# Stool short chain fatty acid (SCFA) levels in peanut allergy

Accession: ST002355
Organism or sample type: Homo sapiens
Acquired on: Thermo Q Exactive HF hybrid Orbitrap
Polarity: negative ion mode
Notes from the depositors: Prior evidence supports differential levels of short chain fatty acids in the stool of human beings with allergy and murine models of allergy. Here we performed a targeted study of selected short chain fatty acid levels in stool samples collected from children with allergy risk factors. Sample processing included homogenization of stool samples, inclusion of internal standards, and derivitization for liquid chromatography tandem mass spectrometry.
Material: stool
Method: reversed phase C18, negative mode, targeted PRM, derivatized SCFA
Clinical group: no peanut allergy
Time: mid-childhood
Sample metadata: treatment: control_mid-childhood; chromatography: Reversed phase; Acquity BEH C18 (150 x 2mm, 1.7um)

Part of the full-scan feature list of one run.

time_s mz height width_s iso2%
270 236.8576 7.0e3 4 -
270 249.9641 6.3e3 7 -
270 169.9069 6.3e3 3 -
270 255.9513 6.0e3 7 -
270 253.9039 5.4e3 2 -
270 287.9064 2.4e4 70 -
270 225.0077 1.2e4 4 -
270 171.0270 7.8e3 30 -
270 220.8491 7.5e3 5 -
270 261.9201 6.0e3 2 -
270 285.9273 5.4e3 4 -
271 289.0243 1.7e4 3 -
271 172.8315 8.6e3 23 -
271 200.8898 8.5e3 14 -
271 369.9063 7.6e3 6 -
271 273.8850 5.9e3 5 -
271 268.8688 5.8e3 4 -
271 282.9541 2.3e4 89 -
271 278.8537 1.0e4 11 -
271 181.9468 6.7e3 10 -
271 289.8908 6.1e3 5 -
271 197.0429 8.4e3 34 -
271 308.9985 7.5e3 6 -
271 344.9798 7.0e3 13 -
271 174.8634 6.0e3 2 -
272 279.0739 1.1e4 5 -
272 325.0795 6.0e3 2 -
272 308.1005 1.4e4 3 -
272 291.0079 9.5e3 16 -
272 228.9029 8.5e3 7 -
272 375.8444 6.9e3 2 -
272 214.8593 6.1e3 6 -
272 288.9370 5.5e3 3 -
272 173.9958 7.7e3 29 -
272 287.0889 7.6e3 4 -
272 211.9924 7.2e3 5 -
272 218.8660 6.4e3 5 -
272 446.9069 8.8e3 38 -
272 341.0047 8.6e3 3 -
273 294.9863 7.0e3 7 -
273 369.8617 6.2e3 3 -
273 438.2302 1.5e4 3 -
273 276.9223 7.0e3 4 -
273 293.0616 2.0e4 4 -
273 276.9921 7.6e3 5 -
273 235.0037 6.9e3 6 -
273 190.9211 6.2e3 5 -
273 372.9042 6.1e3 10 -
273 167.0205 6.0e3 4 -
273 366.8704 5.5e3 2 -
274 355.8942 6.7e3 6 -
274 424.8191 1.8e4 64 -
274 222.8993 7.0e3 4 -
274 160.9161 6.9e3 5 -
274 363.8701 6.9e3 17 -
274 182.9769 6.7e3 19 -
274 342.8439 6.6e3 3 -
274 203.8794 7.1e3 6 -
274 227.9015 6.7e3 5 -
274 336.8914 6.0e3 3 -
274 233.9120 5.8e3 5 -
274 223.9022 2.4e4 10 -
274 355.8561 5.5e3 6 -
274 249.0194 5.5e3 2 -
275 235.8632 2.1e4 1 -
275 219.9312 1.1e4 29 -
275 161.9350 7.1e3 5 -
275 156.9869 7.0e3 10 -
275 268.8688 6.4e3 2 -
275 429.8603 5.8e3 2 -
275 188.9073 5.4e3 2 -
275 303.9381 5.5e3 3 -
275 174.9968 7.9e3 10 -
275 308.8907 7.1e3 6 -
275 236.8577 5.6e3 3 -
276 235.9907 2.4e4 7 -
276 292.0694 1.3e4 4 -
276 207.9844 1.2e4 7 -
276 353.8567 8.3e3 12 -
276 266.9243 7.8e3 6 -
276 222.9157 5.7e3 2 -
276 327.8599 8.5e3 8 -
276 199.0470 8.2e3 18 -
276 247.8851 7.9e3 6 -
276 358.8108 7.5e3 4 -
276 319.8881 7.2e3 4 -
276 346.8024 7.0e3 5 -
276 261.8801 6.6e3 11 -
276 195.9274 6.5e3 7 -
276 225.8462 6.5e3 4 -
276 168.0297 5.6e3 4 -
276 243.8785 5.4e3 4 -
276 176.9516 8.8e3 80 -
276 185.0815 7.5e3 5 -
276 369.8617 6.7e3 4 -
276 236.9993 5.4e3 4 -
276 242.8875 7.8e3 32 -
276 276.8799 6.7e3 8 -
276 253.9039 5.4e3 3 -
277 185.0274 8.7e3 8 -
